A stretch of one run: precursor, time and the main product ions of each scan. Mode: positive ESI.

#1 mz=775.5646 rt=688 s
{775.563, 100},{184.079, 37},{309.288, 6},{772.573, 6},{773.584, 4},{323.306, 2},{185.083, 2},{773.876, 2},{157.127, 1},{773.063, 1},{310.290, 1},{774.053, 1},{175.139, 1},{101.066, 1},{117.095, 1},{771.600, 1},{324.310, 1}

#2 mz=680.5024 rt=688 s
{680.500, 100},{439.393, 9},{309.290, 7},{678.597, 5},{677.548, 3},{581.471, 3},{183.181, 2},{425.342, 2},{117.096, 2},{533.439, 2},{477.376, 2},{455.215, 2},{310.297, 2},{351.264, 2},{311.306, 2},{677.498, 2},{383.333, 2},{101.063, 2},{277.225, 2},{440.393, 2},{678.493, 2},{511.275, 1}

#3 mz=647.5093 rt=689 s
{647.509, 100},{447.324, 24},{209.121, 24},{439.394, 8},{448.326, 7},{425.340, 6},{461.376, 5},{311.232, 4},{183.180, 4},{141.131, 4},{169.127, 3},{440.397, 3},{210.123, 3},{426.345, 2},{462.379, 1},{645.476, 1},{449.331, 1},{95.088, 1},{312.235, 1},{645.981, 1},{184.183, 1},{644.468, 1}

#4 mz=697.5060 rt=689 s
{599.524, 100},{600.530, 46},{337.285, 20},{263.245, 16},{695.504, 15},{601.535, 11},{597.509, 10},{694.500, 10},{695.004, 9},{696.006, 9},{155.016, 6},{123.120, 6},{245.233, 6},{95.089, 4},{598.513, 4},{338.287, 4},{173.026, 4},{109.104, 4},{309.290, 3},{151.153, 3},{261.230, 3},{119.089, 3}

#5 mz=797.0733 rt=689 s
{797.072, 100},{184.079, 15},{309.289, 3},{794.573, 2},{157.126, 1},{795.081, 1},{310.294, 1},{794.072, 1},{782.601, 1}

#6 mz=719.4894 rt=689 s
{621.508, 100},{599.525, 70},{717.522, 58},{719.489, 58},{622.510, 36},{600.528, 28},{716.513, 20},{717.014, 15},{120.969, 14},{623.519, 11},{619.491, 9},{601.533, 8},{263.246, 8},{597.504, 5},{123.121, 5},{439.241, 4},{95.090, 4},{323.302, 4},{457.251, 4},{575.518, 4},{716.021, 4},{618.535, 4}

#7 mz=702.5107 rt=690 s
{702.510, 100},{601.535, 55},{699.542, 25},{700.547, 15},{600.525, 12},{602.541, 12},{309.290, 6},{317.219, 6},{323.304, 6},{264.243, 5},{338.288, 5},{155.015, 5},{559.486, 5},{263.248, 4},{149.136, 4},{599.532, 4},{261.229, 3},{135.122, 3}

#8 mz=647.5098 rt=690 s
{647.510, 100},{209.122, 32},{447.328, 27},{425.340, 12},{439.398, 10},{645.482, 8},{448.329, 8},{311.231, 8},{461.382, 8},{183.181, 6},{644.970, 5},{141.134, 5},{645.979, 5},{440.397, 4},{644.473, 4},{123.122, 3},{547.492, 3},{426.345, 3},{169.128, 3},{449.331, 2},{591.381, 2},{462.380, 2}

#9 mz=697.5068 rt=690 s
{599.527, 100},{600.531, 41},{337.286, 20},{695.508, 18},{263.245, 15},{694.499, 15},{695.000, 10},{601.532, 6},{95.089, 6},{155.017, 6},{338.290, 5},{264.252, 4},{123.121, 4},{163.153, 4},{245.234, 4},{133.104, 4},{109.105, 3},{161.137, 3},{597.514, 3},{81.074, 3},{189.169, 3},{121.104, 3}

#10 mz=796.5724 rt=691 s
{796.572, 100},{184.080, 7},{309.287, 3},{157.127, 1},{794.094, 1},{794.597, 1},{793.580, 1},{793.102, 1}

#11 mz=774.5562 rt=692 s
{774.558, 100},{184.079, 6},{309.287, 4},{772.566, 2},{310.293, 2},{157.126, 1},{754.046, 1},{101.064, 1}

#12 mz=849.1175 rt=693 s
{849.117, 100},{847.609, 11},{309.293, 3},{846.609, 3},{845.604, 3},{157.128, 2},{175.139, 2},{117.093, 1},{323.304, 1},{575.520, 1},{847.106, 1},{310.292, 1}

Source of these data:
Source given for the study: food metagenome
Mass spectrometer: maXis
Sample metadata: extract: ethanol-water (19:1); material: PowerBar; food category: food_source_complex; method: C18 reverse phase UHPLC, ESI positive, Bruker maXis impact HD; setting: solid material, frozen
Project: GFOP - Food - Beverage - Data set 1
Keywords: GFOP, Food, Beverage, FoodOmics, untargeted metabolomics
